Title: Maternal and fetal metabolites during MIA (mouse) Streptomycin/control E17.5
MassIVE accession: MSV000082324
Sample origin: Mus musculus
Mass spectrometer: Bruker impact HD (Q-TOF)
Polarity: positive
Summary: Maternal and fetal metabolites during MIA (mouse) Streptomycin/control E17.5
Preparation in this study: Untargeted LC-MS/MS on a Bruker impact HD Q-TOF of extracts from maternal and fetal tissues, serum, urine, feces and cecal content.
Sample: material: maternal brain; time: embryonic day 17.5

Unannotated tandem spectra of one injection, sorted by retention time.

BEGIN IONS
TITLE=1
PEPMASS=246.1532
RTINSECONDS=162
246.155 100
229.129 18
200.147 13
196.099 8
221.968 8
99.023 8
173.028 7
142.146 6
115.037 5
166.941 5
231.036 5
109.098 5
237.032 4
134.975 4
END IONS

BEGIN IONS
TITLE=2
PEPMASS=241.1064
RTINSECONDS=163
241.107 100
205.018 7
146.990 7
140.037 6
150.135 6
223.168 6
230.108 6
215.042 6
79.054 5
220.109 5
165.125 5
208.138 5
198.092 4
105.034 4
176.993 4
197.133 4
200.143 4
141.091 4
END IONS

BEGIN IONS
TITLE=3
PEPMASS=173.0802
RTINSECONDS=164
173.079 100
150.019 22
149.937 13
131.931 9
90.900 9
93.022 9
160.057 8
119.004 8
146.064 8
163.087 8
165.005 8
113.022 6
105.011 5
125.961 5
END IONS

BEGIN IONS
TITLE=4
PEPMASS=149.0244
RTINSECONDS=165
149.025 100
128.024 15
144.980 9
124.047 8
87.045 8
126.018 7
88.078 7
135.016 7
105.036 6
103.057 6
145.995 5
122.020 5
116.001 5
124.997 4
130.044 3
END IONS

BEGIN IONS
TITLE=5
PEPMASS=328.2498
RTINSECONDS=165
328.252 100
85.031 14
167.157 14
269.174 14
285.684 12
214.976 11
152.060 11
256.006 11
163.039 11
244.947 11
311.155 10
311.206 10
188.077 10
265.164 10
159.136 9
168.123 9
199.993 9
136.063 8
END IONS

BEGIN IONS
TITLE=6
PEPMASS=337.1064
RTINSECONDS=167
337.105 100
335.225 20
296.090 6
335.183 6
117.075 5
250.164 5
311.809 5
319.287 5
335.112 5
190.131 5
240.971 5
253.157 5
137.134 5
214.134 4
331.222 4
193.132 4
246.241 4
253.207 4
END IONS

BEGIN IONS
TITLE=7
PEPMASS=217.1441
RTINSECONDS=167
164.994 100
199.172 92
119.085 89
107.089 84
85.101 68
147.000 68
170.113 68
192.998 66
97.099 63
173.011 55
150.007 53
174.935 45
193.969 45
END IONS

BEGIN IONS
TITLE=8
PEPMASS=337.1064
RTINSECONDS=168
337.107 100
119.086 7
335.162 7
165.071 7
299.068 6
143.038 6
311.130 6
121.104 6
173.140 6
263.013 6
143.089 5
317.096 5
98.914 5
177.126 5
232.212 5
249.067 5
95.050 5
137.096 5
END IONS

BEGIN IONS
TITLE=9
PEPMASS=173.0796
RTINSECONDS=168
173.078 100
150.012 35
132.006 29
149.939 14
131.930 12
167.962 12
149.065 11
120.983 11
135.035 11
162.021 10
84.954 9
128.981 9
104.010 8
149.115 8
97.004 7
161.894 5
END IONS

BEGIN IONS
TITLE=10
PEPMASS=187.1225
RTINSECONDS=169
187.122 100
109.103 14
163.115 13
173.116 11
168.149 9
141.961 8
165.073 8
181.127 8
125.097 7
138.074 7
146.997 7
141.088 7
162.910 6
173.093 6
183.024 6
174.119 6
100.990 6
109.087 6
END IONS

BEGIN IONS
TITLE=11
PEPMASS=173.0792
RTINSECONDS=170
173.079 100
149.945 14
150.015 13
170.071 9
112.992 7
140.050 7
157.992 7
106.024 6
143.994 6
104.011 6
122.018 5
132.930 5
131.002 5
132.001 5
155.111 5
169.955 5
165.007 5
140.982 4
END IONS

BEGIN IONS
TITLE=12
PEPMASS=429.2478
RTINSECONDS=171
237.116 100
209.119 83
411.239 64
293.176 64
411.295 18
294.173 18
412.244 16
133.090 15
149.104 14
181.043 13
315.772 12
369.131 12
344.172 12
427.220 12
85.082 12
153.062 12
244.051 11
412.292 11
END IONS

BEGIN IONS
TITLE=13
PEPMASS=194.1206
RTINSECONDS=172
194.118 100
135.047 22
156.997 15
182.082 13
138.058 11
145.006 11
121.101 10
133.085 9
170.017 9
84.958 8
149.014 8
186.112 6
END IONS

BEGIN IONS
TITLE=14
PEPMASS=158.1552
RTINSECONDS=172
158.157 100
128.065 15
133.971 15
99.023 11
151.980 10
139.966 6
149.007 6
END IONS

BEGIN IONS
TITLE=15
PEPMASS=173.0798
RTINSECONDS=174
173.083 100
145.107 18
100.990 15
150.014 14
146.995 10
84.962 10
130.999 10
132.002 10
125.979 9
163.968 9
122.020 8
149.940 6
END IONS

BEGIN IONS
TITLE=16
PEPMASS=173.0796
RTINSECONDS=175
173.079 100
150.015 36
126.030 16
116.999 16
167.957 14
111.081 13
128.067 13
154.962 13
98.988 10
132.002 9
162.097 9
135.083 9
151.017 7
145.020 7
END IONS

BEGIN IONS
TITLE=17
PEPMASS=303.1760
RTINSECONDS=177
113.060 100
303.175 53
287.155 12
122.082 11
142.160 9
200.149 8
129.018 6
286.151 5
211.118 5
301.286 5
95.017 4
217.079 4
150.022 4
228.996 4
81.074 4
131.055 4
188.053 4
121.020 3
END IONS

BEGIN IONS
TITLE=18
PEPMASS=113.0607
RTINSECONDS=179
113.060 100
98.008 7
90.949 5
END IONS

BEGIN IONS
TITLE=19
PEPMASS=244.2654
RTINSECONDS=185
244.266 100
138.065 8
183.022 8
174.005 8
128.947 7
146.979 7
143.114 5
177.964 5
END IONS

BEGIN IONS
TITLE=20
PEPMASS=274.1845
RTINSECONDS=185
274.188 100
192.982 18
95.088 16
165.843 14
257.159 13
168.185 11
184.040 11
250.998 11
101.044 11
246.103 10
88.039 10
174.901 10
249.078 10
170.195 9
181.968 9
134.095 9
145.034 9
172.188 8
END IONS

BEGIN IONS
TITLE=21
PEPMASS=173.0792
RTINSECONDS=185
150.018 100
131.930 81
151.935 76
148.089 71
152.998 58
162.040 55
149.945 47
132.007 42
118.954 32
108.915 26
END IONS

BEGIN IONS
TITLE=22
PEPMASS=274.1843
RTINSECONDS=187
274.183 100
133.066 41
253.097 39
201.088 11
92.076 9
170.179 9
227.143 9
257.153 8
204.133 8
217.984 8
136.974 7
254.982 7
95.051 7
234.106 7
159.968 7
241.173 7
101.043 6
124.992 6
END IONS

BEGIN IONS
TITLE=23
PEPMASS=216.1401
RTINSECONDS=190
216.140 100
187.128 8
195.023 7
171.921 6
170.088 6
131.000 6
200.107 5
116.061 5
128.068 5
186.085 5
133.925 4
94.065 4
170.035 4
173.045 4
187.103 4
211.010 4
211.046 4
214.131 4
END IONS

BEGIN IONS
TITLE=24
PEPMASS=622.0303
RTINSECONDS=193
622.030 100
540.007 7
455.977 6
393.969 5
243.940 5
247.932 5
558.025 4
415.970 4
477.990 4
287.949 4
475.994 4
559.056 3
245.939 3
248.918 3
274.933 3
288.933 2
620.302 2
416.251 2
END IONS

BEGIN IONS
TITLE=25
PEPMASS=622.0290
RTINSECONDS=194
622.030 100
247.935 5
413.978 5
477.994 5
393.969 4
540.014 4
411.986 4
290.926 3
286.282 3
291.944 2
331.932 2
251.151 2
253.016 2
416.952 2
224.960 2
386.375 2
86.096 2
243.941 2
END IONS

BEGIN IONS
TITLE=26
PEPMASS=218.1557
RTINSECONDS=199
218.157 100
120.046 60
200.142 12
171.106 10
148.121 7
161.051 6
121.049 5
201.152 5
158.104 5
159.039 4
100.990 4
143.063 4
88.947 4
160.105 4
181.162 3
144.086 3
121.932 2
END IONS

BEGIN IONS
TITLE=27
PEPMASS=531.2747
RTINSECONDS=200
119.086 100
531.274 25
263.130 15
133.066 10
120.089 9
397.204 6
118.087 4
END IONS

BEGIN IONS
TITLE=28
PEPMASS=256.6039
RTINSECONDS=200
135.081 100
245.097 41
225.027 36
214.080 25
199.074 20
244.075 16
218.999 15
178.093 15
235.076 15
221.037 14
189.110 13
132.959 13
109.033 12
177.060 12
254.107 12
119.084 12
236.092 11
235.237 10
END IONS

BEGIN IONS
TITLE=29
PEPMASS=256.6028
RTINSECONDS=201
135.081 100
254.101 48
107.083 39
236.092 35
225.022 29
245.092 25
119.090 21
167.024 19
235.074 19
209.027 17
188.986 15
199.066 15
145.065 14
218.980 13
177.040 13
244.090 12
149.008 12
133.063 11
END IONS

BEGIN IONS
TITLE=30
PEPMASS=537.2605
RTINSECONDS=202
119.086 100
123.057 92
415.218 89
135.083 29
416.220 28
281.139 13
120.092 7
184.072 6
85.026 5
417.215 5
124.058 5
282.138 5
195.027 4
264.131 4
191.022 4
195.109 4
437.195 4
507.489 4
END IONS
